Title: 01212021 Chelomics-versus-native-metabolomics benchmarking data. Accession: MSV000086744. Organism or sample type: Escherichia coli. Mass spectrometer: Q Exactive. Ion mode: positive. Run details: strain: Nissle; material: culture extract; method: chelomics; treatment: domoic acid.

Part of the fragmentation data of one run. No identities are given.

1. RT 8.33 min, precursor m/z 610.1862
DOMINANT [>50%]: [355.0703	285.0100]
MAJOR [20-50%]: [299.0621	91.0575	239.0952	221.0846]
MINOR [5-20%]: [149.0447	167.0562	281.0514	418.9977	344.9780	268.9786	373.0809]
TRACE [<5%]: [564.6058]

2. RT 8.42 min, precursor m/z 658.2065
DOMINANT [>50%]: [355.0703	299.0621]
MAJOR [20-50%]: [297.0826	223.0639]
MINOR [5-20%]: [281.0520	225.0431	89.0599	312.3540	285.0086	312.3838	429.0896	371.1012	312.3224	501.4741	78.0852	78.0892	311.2924	95.0449]

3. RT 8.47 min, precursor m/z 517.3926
DOMINANT [>50%]: [229.0018	517.3928]
MAJOR [20-50%]: [214.9861	213.0067	257.0331]
MINOR [5-20%]: [255.0540	230.9812	239.0589	197.0115	247.0118	232.9969	198.9913	241.0381	225.0426	210.9904]
TRACE [<5%]: [248.9913]

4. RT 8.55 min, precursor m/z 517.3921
DOMINANT [>50%]: [229.0017	517.3925]
MAJOR [20-50%]: [214.9861	257.0331	213.0068]
MINOR [5-20%]: [255.0537	230.9812	239.0588	247.0125	197.0115	232.9966	198.9911	241.0387	225.0433	210.9908]

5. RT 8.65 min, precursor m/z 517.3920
DOMINANT [>50%]: [229.0018	517.3926]
MAJOR [20-50%]: [214.9860	213.0068]
MINOR [5-20%]: [257.0327	230.9814	255.0533	239.0590	247.0122	198.9912	197.0115	241.0379	225.0429	232.9970	210.9914]

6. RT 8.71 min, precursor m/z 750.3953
DOMINANT [>50%]: [307.1577]
MAJOR [20-50%]: [495.2260	229.0008	105.0732]
MINOR [5-20%]: [467.1952	91.0574	255.0544	147.1200	257.0330	133.1041	325.0774	411.1864	119.0886	213.0061	283.0302	75.0264	214.9865	239.0594	299.0261	511.2592	225.0430	241.0382	175.1516	87.0627]
TRACE [<5%]: [230.9807	270.9968	77.0417	734.3828	550.5269]

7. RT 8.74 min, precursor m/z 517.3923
DOMINANT [>50%]: [229.0017	517.3926]
MAJOR [20-50%]: [214.9860	213.0067	257.0329]
MINOR [5-20%]: [255.0537	197.0119	239.0589	247.0123	230.9808	241.0380	225.0434	198.9913	232.9973]
TRACE [<5%]: [210.9915]

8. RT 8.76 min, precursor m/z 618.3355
DOMINANT [>50%]: [307.1580]
MAJOR [20-50%]: [295.1574	229.0017	411.1863	495.2267]
MINOR [5-20%]: [277.1470	257.0337	367.1264	383.1567	255.0553	409.2098	251.0958	105.0736	325.0783	467.1973	209.0487	239.0597	283.0301	312.3894	511.2643	214.9863	254.9631	225.0440	339.0938	267.0910	297.0128	147.1199	241.0388	91.0577	240.9850	133.1045	283.0870	213.0080	312.3590	297.0464	369.1429]

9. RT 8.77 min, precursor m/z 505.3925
DOMINANT [>50%]: [209.0482]
MAJOR [20-50%]: [251.0951	505.3919]
TRACE [<5%]: [487.3818	461.3292]

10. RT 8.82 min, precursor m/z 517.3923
DOMINANT [>50%]: [229.0017	517.3923]
MAJOR [20-50%]: [214.9860	213.0066	257.0331]
MINOR [5-20%]: [230.9809	255.0540	239.0589	197.0120	247.0123	225.0431	198.9910	241.0373	232.9972	210.9909]

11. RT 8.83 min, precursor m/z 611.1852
DOMINANT [>50%]: [356.0713	355.0703]
MAJOR [20-50%]: [285.0101	91.0575	239.0954	300.0621	286.0098	299.0616]
MINOR [5-20%]: [240.0965	221.0847	167.0558	222.0850	149.0447	611.1868	419.9945	269.9797	345.9764	374.0792	312.3883	268.9800]
TRACE [<5%]: [312.3567	92.0566	490.0563	281.0501	418.9946	303.0199]

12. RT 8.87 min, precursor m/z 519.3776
DOMINANT [>50%]: [159.0655	382.3039]
MAJOR [20-50%]: [160.0687	230.9986]
MINOR [5-20%]: [230.0011	381.3009	229.0016	259.0316	215.9858	312.3823	216.9827	249.0094]
TRACE [<5%]: [312.3510	215.0049	199.0082	213.0062	266.2556]

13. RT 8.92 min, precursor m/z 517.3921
DOMINANT [>50%]: [229.0018	517.3926]
MAJOR [20-50%]: [214.9860	213.0067	257.0329]
MINOR [5-20%]: [255.0534	197.0116	230.9807	198.9910	239.0589	247.0125	241.0379	225.0426	232.9966]
TRACE [<5%]: [210.9913	248.9920]

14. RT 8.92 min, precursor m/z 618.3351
DOMINANT [>50%]: [307.1580]
MAJOR [20-50%]: [229.0019	295.1579	411.1864	495.2265	251.0948]
MINOR [5-20%]: [283.0307	277.1469	257.0327	367.1230	209.0481	214.9860	255.0540	239.0581	241.0381	213.0070	105.0730	312.3752	133.1043	91.0574	325.0775	119.0888	409.2085	369.1416	297.0468	467.1913	383.1564	267.0895	254.9626	225.0438	339.0914	299.0262	312.3410	511.2601	230.9810	255.0004]

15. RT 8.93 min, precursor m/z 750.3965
DOMINANT [>50%]: [307.1576]
MAJOR [20-50%]: [495.2256	229.0022	105.0731]
MINOR [5-20%]: [467.1972	411.1891	91.0578	257.0337	133.1051	511.2582	147.1206	283.0310	367.1259	239.0596	119.0889	214.9869	312.3703	255.0539	325.0786	78.0971	129.1101	175.1516	241.0379	87.0627	267.0901	383.1553	225.0427	266.7475]
TRACE [<5%]: [93.0368	292.7866	75.0266	734.2413	472.2451	149.8987]

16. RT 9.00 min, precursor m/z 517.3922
DOMINANT [>50%]: [229.0018	517.3925]
MAJOR [20-50%]: [214.9861	213.0072	257.0334]
MINOR [5-20%]: [255.0542	197.0119	230.9812	247.0125	239.0591	225.0431	241.0389	198.9907	232.9964	248.9918]
TRACE [<5%]: [210.9913]

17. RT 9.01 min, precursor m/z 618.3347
DOMINANT [>50%]: [307.1578]
MAJOR [20-50%]: [229.0016	295.1573	411.1883]
MINOR [5-20%]: [251.0949	255.0538	277.1479	91.0575	325.0776	147.1199	367.1243	495.2274	214.9858	105.0730	257.0331	239.0586	209.0474	467.1952	283.0302	383.1552	213.0064	241.0368	254.9632	409.2085	197.0122	297.0438	267.0902	133.1040	312.3882	283.0847	393.1791	312.3578	369.1402	225.0432	175.1517]
TRACE [<5%]: [254.9991]

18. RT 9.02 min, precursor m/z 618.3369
DOMINANT [>50%]: [307.1580]
MAJOR [20-50%]: [229.0017	295.1584	277.1458]
MINOR [5-20%]: [411.1881	257.0326	495.2276	367.1246	251.0948	105.0732	147.1201	214.9857	325.0777	239.0593	255.0533	225.0436	312.3618	209.0477	467.1960	283.0298	393.1812	383.1558	267.0902	133.1043	339.0922	91.0575	213.0068	175.1513	369.1404	78.0912	78.0951	297.0447	119.0892	77.0424	409.2065]
TRACE [<5%]: [297.0109]

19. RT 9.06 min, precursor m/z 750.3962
DOMINANT [>50%]: [307.1575]
MAJOR [20-50%]: [495.2257	229.0016]
MINOR [5-20%]: [105.0732	467.1975	91.0575	147.1202	255.0542	257.0324	367.1248	239.0587	119.0891	511.2586	133.1042	283.0298	214.9868	77.0423	411.1901	241.0387	213.0056	383.1530	339.0919	129.1095	87.0626	256.9785	197.0115	597.0376	393.1684	75.0264]
TRACE [<5%]: [296.8288	94.0643	247.0137]

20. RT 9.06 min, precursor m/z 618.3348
DOMINANT [>50%]: [307.1578]
MAJOR [20-50%]: [229.0015	295.1575	411.1874	257.0324]
MINOR [5-20%]: [495.2279	251.0947	277.1476	367.1251	214.9859	255.0533	409.2072	147.1199	325.0764	283.0304	209.0486	339.0930	105.0729	467.1939	254.9638	383.1587	133.1041	239.0597	213.0064	393.1757	91.0575	312.3648	297.0475	78.0955	327.0944	225.0424	230.9809	267.0894	283.0837	268.9776	341.0681]

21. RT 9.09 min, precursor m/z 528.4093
DOMINANT [>50%]: [209.0482]
MAJOR [20-50%]: [251.0953	505.3927]
TRACE [<5%]: [461.3302	487.3833]

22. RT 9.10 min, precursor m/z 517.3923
DOMINANT [>50%]: [229.0017	517.3924]
MAJOR [20-50%]: [214.9859	257.0331	213.0064]
MINOR [5-20%]: [197.0120	230.9812	255.0532	241.0379	239.0582	198.9909	225.0436	247.0119	232.9963]
TRACE [<5%]: [248.9913	210.9912]

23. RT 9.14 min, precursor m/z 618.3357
DOMINANT [>50%]: [307.1578]
MAJOR [20-50%]: [229.0018	295.1584	411.1871	495.2277	251.0951	257.0336]
MINOR [5-20%]: [277.1476	367.1252	214.9859	467.1974	255.0538	325.0789	105.0731	239.0584	213.0070	383.1559	147.1203	283.0317	254.9624	91.0578	133.1046	339.0924	409.2090	225.0444	241.0390	267.0900	209.0485	369.1408	297.0457	256.9788	297.0100	119.0887	299.0278]
TRACE [<5%]: [240.9828	341.1121]

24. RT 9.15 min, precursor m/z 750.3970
DOMINANT [>50%]: [307.1577]
MAJOR [20-50%]: [229.0021	495.2244]
MINOR [5-20%]: [105.0732	467.1948	255.0548	91.0579	257.0341	147.1207	325.0784	119.0889	511.2581	411.1867	239.0598	254.9638	133.1046	213.0060	241.0391	214.9856	325.0422	175.1525	307.1909	550.9401	699.3329	409.2067	283.0299	267.0928	383.1554]
TRACE [<5%]: [198.8622	93.0370	240.9834	299.0262	596.0660	627.4064	313.0408	123.9669]

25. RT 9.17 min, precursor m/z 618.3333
DOMINANT [>50%]: [307.1581]
MAJOR [20-50%]: [229.0020	295.1581	495.2271	411.1864]
MINOR [5-20%]: [325.0773	277.1473	251.0956	367.1256	257.0317	105.0731	409.2091	147.1197	91.0572	255.0541	209.0484	283.0298	239.0592	214.9861	383.1550	213.0064	133.1044	312.3815	225.0423	267.0906	119.0889	467.1963	254.9619	393.1750	78.0994	297.0451]
TRACE [<5%]: [283.0844	197.0109	258.1144	240.9841	478.7105]

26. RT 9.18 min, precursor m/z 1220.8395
DOMINANT [>50%]: [686.4410	685.4351]
MAJOR [20-50%]: [558.3873]
MINOR [5-20%]: [557.3851	990.5875	1173.4399	797.7115	423.0139]
TRACE [<5%]: [487.0496	330.8602	207.9720]

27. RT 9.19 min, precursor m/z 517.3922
DOMINANT [>50%]: [229.0016	517.3922]
MAJOR [20-50%]: [214.9860	213.0069	257.0329]
MINOR [5-20%]: [255.0536	230.9807	239.0594	197.0115	247.0122	225.0425	198.9907	241.0383	210.9912	232.9969]

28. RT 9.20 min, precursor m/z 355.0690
DOMINANT [>50%]: [355.0703	285.0097	91.0574]
MAJOR [20-50%]: [268.9785]
MINOR [5-20%]: [303.0211	114.0735	143.0310	328.3353	165.0555]
TRACE [<5%]: [157.1064	162.8570]

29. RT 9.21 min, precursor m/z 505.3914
DOMINANT [>50%]: [209.0482]
MAJOR [20-50%]: [251.0952	505.3918]
MINOR [5-20%]: [487.3808	461.3276]

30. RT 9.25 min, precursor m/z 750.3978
DOMINANT [>50%]: [307.1579]
MAJOR [20-50%]: [495.2269	229.0016]
MINOR [5-20%]: [105.0732	91.0575	467.1953	257.0330	147.1199	119.0889	411.1856	255.0532	133.1043	283.0304	367.1251	307.1228	214.9865	75.0265	325.0783	129.1096	511.2554	239.0607	383.1566]
TRACE [<5%]: [175.1515	77.0420	267.0906	241.0366	369.1400]

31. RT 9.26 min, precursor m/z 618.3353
DOMINANT [>50%]: [307.1577]
MAJOR [20-50%]: [295.1580	229.0019]
MINOR [5-20%]: [325.0770	411.1885	495.2260	257.0339	277.1457	147.1201	251.0957	255.0540	367.1254	409.2081	283.0302	105.0731	209.0476	214.9861	213.0064	467.1959	339.0930	383.1561	267.0896	91.0578	283.0853	254.9630	239.0583	197.0112	297.0459	369.1397	341.1104	241.0382	225.0432	119.0884]
TRACE [<5%]: [230.9821	299.0260	175.1510]

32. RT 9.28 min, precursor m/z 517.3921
DOMINANT [>50%]: [229.0016	517.3924]
MAJOR [20-50%]: [214.9858	213.0067]
MINOR [5-20%]: [257.0329	239.0586	255.0533	230.9810	197.0115	241.0375	247.0116	232.9960	225.0433	198.9904]
TRACE [<5%]: [210.9913]

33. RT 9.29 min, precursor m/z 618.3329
DOMINANT [>50%]: [307.1579]
MAJOR [20-50%]: [229.0023	295.1583	495.2269	251.0951	277.1479	257.0336]
MINOR [5-20%]: [411.1867	325.0761	367.1250	105.0731	147.1204	283.0312	239.0586	214.9862	91.0576	133.1043	383.1557	409.2091	297.0465	283.0851	209.0484	339.0931	255.0539	254.9629	241.0370	297.0114	307.1917	467.1958	213.0069	225.0421	75.0263	393.1761	175.1511]
TRACE [<5%]: [230.9816	119.0884]

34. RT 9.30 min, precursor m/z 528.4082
DOMINANT [>50%]: [209.0482]
MAJOR [20-50%]: [251.0952	505.3924]
TRACE [<5%]: [487.3800	461.3305]

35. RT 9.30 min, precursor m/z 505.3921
DOMINANT [>50%]: [209.0482]
MAJOR [20-50%]: [251.0952	505.3914]
TRACE [<5%]: [487.3813]

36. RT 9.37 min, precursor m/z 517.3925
DOMINANT [>50%]: [229.0017	517.3922	214.9859]
MAJOR [20-50%]: [213.0068	257.0328]
MINOR [5-20%]: [255.0535	230.9810	239.0588	197.0115	247.0119	241.0379	198.9906	225.0435	232.9973]
TRACE [<5%]: [210.9914]

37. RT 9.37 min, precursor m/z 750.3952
DOMINANT [>50%]: [307.1577]
MAJOR [20-50%]: [495.2252	105.0729	229.0016	91.0574]
MINOR [5-20%]: [147.1203	467.1956	239.0585	257.0336	133.1042	325.0779	254.9631	255.0539	511.2563	411.1855	175.1513	312.3542	312.3846	214.9855	119.0885	267.0901	367.1245	93.0367	283.0298	297.0477	78.0967	241.0380	339.0919	254.9986	247.0117	299.0255	77.0419]
TRACE [<5%]: [87.0626	213.0069	78.0928	383.1545]

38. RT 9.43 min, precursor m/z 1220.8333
DOMINANT [>50%]: [686.4404	685.4359]
MAJOR [20-50%]: [557.3862]
MINOR [5-20%]: [558.3876	312.3666	312.3356	1186.4181]
TRACE [<5%]: [368.2010	490.4214]

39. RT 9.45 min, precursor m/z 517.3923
DOMINANT [>50%]: [229.0016	517.3928]
MAJOR [20-50%]: [214.9860	213.0066	257.0330]
MINOR [5-20%]: [255.0536	239.0590	197.0118	230.9806	247.0128	225.0437	198.9905	241.0379	232.9975	210.9913]
TRACE [<5%]: [248.9919]

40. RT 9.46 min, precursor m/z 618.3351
DOMINANT [>50%]: [307.1580]
MAJOR [20-50%]: [295.1574	229.0018	277.1469	411.1882]
MINOR [5-20%]: [495.2283	383.1567	283.0304	147.1202	257.0334	367.1249	251.0953	409.2080	325.0788	239.0591	209.0489	467.1951	105.0733	255.0535	133.1045	214.9865	119.0889	213.0069	254.9640	299.0252	91.0576	297.0470	283.0851	225.0431]
TRACE [<5%]: [241.0397	327.0928	254.9987]
